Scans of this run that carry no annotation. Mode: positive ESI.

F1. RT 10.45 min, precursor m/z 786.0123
mass/charge	RA
184.0730	1.000
786.0157	0.206
185.0776	0.043

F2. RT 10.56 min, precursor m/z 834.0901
mass/charge	RA
575.5049	1.000
576.5045	0.385
447.2899	0.297
621.4218	0.250
389.2494	0.236
679.4650	0.227
175.1320	0.216
505.3334	0.201
563.3816	0.172
737.5060	0.151
117.0915	0.144
186.1239	0.129
115.0743	0.114
795.5386	0.111
313.1946	0.105
331.2078	0.091
564.3876	0.089
233.1725	0.087
157.0998	0.079
738.5154	0.071
739.5172	0.071
87.0449	0.070
215.1474	0.068
263.2360	0.068
206.1399	0.067
387.2301	0.063
577.5170	0.063
506.3334	0.059
622.4180	0.057
690.6500	0.055
371.2345	0.054
448.2919	0.052
680.4862	0.050
719.4916	0.049
796.5537	0.046
177.1167	0.045

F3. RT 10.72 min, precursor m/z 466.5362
mass/charge	RA
466.5354	1.000
464.5162	0.055

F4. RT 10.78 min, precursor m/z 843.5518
mass/charge	RA
843.5533	1.000
475.2915	0.076
591.3702	0.048
87.0438	0.041
417.2451	0.036
649.4103	0.027
157.1240	0.026
599.5009	0.025
184.0745	0.024
707.4591	0.023

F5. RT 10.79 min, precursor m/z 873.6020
mass/charge	RA
873.6012	1.000
577.5162	0.423
601.5170	0.228
617.5103	0.208
578.5198	0.206
575.5048	0.180
184.0725	0.133
618.5167	0.130
591.5007	0.120
279.2316	0.080
871.7335	0.078
602.5257	0.070
239.2338	0.068
603.5323	0.066
579.5212	0.066
592.5047	0.065
265.2500	0.049
447.3012	0.047
576.5162	0.045
123.1123	0.043
870.6964	0.042
95.0864	0.038
155.1075	0.036

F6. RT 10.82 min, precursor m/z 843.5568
mass/charge	RA
843.5541	1.000
337.2744	0.228
338.2732	0.082
618.5159	0.075
649.4130	0.064
600.4985	0.062
263.2416	0.060
599.5062	0.055
184.0735	0.048
707.4510	0.047

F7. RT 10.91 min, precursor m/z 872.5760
mass/charge	RA
872.5743	1.000
577.5226	0.247
184.0720	0.116
617.5162	0.111
578.5234	0.085
575.4993	0.053
279.2294	0.044
603.5327	0.044
591.4900	0.043
533.3230	0.042
649.4197	0.042
601.5123	0.039
823.5278	0.039
617.4731	0.034
313.2770	0.031
475.2837	0.028
707.4561	0.027
141.1286	0.026
200.1213	0.025
579.5266	0.025
591.3751	0.024
869.7277	0.024
417.2502	0.024
602.5179	0.023
870.5662	0.022
203.1293	0.022
339.2955	0.022
87.0441	0.021
618.5049	0.021

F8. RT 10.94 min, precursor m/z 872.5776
mass/charge	RA
872.5773	1.000
577.5190	0.189
617.5130	0.107
184.0731	0.066
601.5222	0.058
87.0430	0.055
578.5292	0.053
591.4976	0.048
575.5044	0.046
618.5140	0.045
591.3652	0.039
533.3292	0.036
417.2481	0.033
475.2794	0.031
109.1031	0.030
765.5027	0.030
707.4536	0.027
117.0918	0.027
603.5355	0.026
766.4918	0.024
261.1657	0.024
265.2528	0.022
619.5311	0.022
263.2328	0.021
602.5111	0.021
650.4167	0.021
870.0982	0.021

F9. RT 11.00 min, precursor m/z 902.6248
mass/charge	RA
902.6215	1.000
603.5358	0.438
601.5146	0.300
617.5096	0.260
604.5363	0.151
602.5245	0.145
599.5077	0.094
883.7801	0.079
339.2894	0.077
95.0878	0.069
618.5099	0.061
265.2497	0.059
279.2319	0.054
600.5071	0.049
605.5424	0.049
109.1029	0.047
884.7848	0.045
898.7484	0.036
157.1210	0.036
337.1658	0.035
679.4848	0.035

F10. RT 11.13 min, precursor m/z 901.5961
mass/charge	RA
901.5965	1.000
603.5327	0.247
617.5081	0.162
601.5203	0.140
602.5245	0.112
604.5381	0.107
618.5200	0.056
823.5317	0.053
279.2342	0.052
883.7719	0.051
898.7682	0.050
591.3713	0.047
599.5070	0.044
707.4568	0.041
899.1043	0.041
533.3353	0.039
897.7408	0.035
339.2835	0.035
475.2778	0.034
879.0961	0.034
109.1053	0.031
765.4987	0.031
899.6193	0.030
265.2534	0.029
605.5376	0.029

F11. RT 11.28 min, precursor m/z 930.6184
mass/charge	RA
930.6181	1.000
599.5015	0.132
337.1689	0.060
928.1287	0.035
417.2503	0.035
600.5160	0.033
649.4175	0.033
339.1695	0.032
200.1237	0.031
765.5048	0.028
928.6436	0.025
707.4583	0.025
157.1245	0.022
823.5464	0.022
338.1636	0.022
591.3717	0.020
766.4974	0.020
87.0443	0.020

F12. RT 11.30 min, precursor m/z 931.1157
mass/charge	RA
931.1214	1.000
599.5017	0.145
337.1664	0.071
339.1563	0.063
533.3310	0.044
87.0451	0.042
600.5082	0.035
765.4868	0.033
649.4170	0.032
707.4536	0.030
601.5128	0.029
823.5435	0.027
592.3795	0.023

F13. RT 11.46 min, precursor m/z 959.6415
mass/charge	RA
959.6374	1.000
417.2495	0.042
823.5469	0.032
957.1559	0.031
591.3726	0.031
475.2832	0.030
707.4688	0.030
824.5588	0.027
649.4147	0.027
881.5923	0.024
117.0857	0.022
765.4971	0.022
533.3450	0.022

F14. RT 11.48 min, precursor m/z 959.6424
mass/charge	RA
959.6384	1.000
599.5038	0.038
200.1216	0.034
649.4111	0.033
87.0411	0.033
533.3163	0.028
475.2841	0.028
957.6683	0.028
957.1635	0.025
157.1203	0.025

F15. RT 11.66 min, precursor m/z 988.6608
mass/charge	RA
988.6591	1.000
447.2874	0.038

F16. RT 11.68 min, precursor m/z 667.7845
mass/charge	RA
667.7866	1.000
591.3619	0.047

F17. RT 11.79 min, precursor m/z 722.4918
mass/charge	RA
607.3907	1.000
551.3285	0.930
663.4524	0.721
495.2642	0.590
685.4360	0.505
608.3988	0.379
664.4565	0.375
552.3317	0.323
496.2691	0.207
686.4335	0.151
439.2046	0.119
665.4619	0.097
609.3998	0.069
553.3309	0.061
497.2755	0.048

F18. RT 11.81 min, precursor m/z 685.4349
mass/charge	RA
685.4360	1.000
685.2672	0.011

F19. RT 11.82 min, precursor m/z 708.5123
mass/charge	RA
607.3898	1.000
551.3284	0.937
663.4543	0.849
495.2660	0.690
664.4566	0.468
608.3956	0.400
552.3348	0.335
496.2723	0.171
665.4598	0.124
439.2046	0.109
553.3328	0.078
609.4036	0.076
497.2786	0.062
663.3825	0.043

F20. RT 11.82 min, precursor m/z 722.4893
mass/charge	RA
551.3280	1.000
607.3900	0.975
663.4526	0.630
495.2649	0.599
664.4570	0.328
608.3925	0.328
685.4353	0.325
552.3309	0.308
496.2672	0.158
609.3975	0.131
439.2020	0.124
665.4591	0.122
686.4398	0.106
553.3356	0.041

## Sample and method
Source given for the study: food metagenome
Instrument: maXis
Preparation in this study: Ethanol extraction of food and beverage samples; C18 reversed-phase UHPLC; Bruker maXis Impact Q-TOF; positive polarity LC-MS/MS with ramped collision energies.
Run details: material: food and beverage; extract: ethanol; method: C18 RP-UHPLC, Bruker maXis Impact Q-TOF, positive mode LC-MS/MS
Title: Global Foodomics dataset 3500
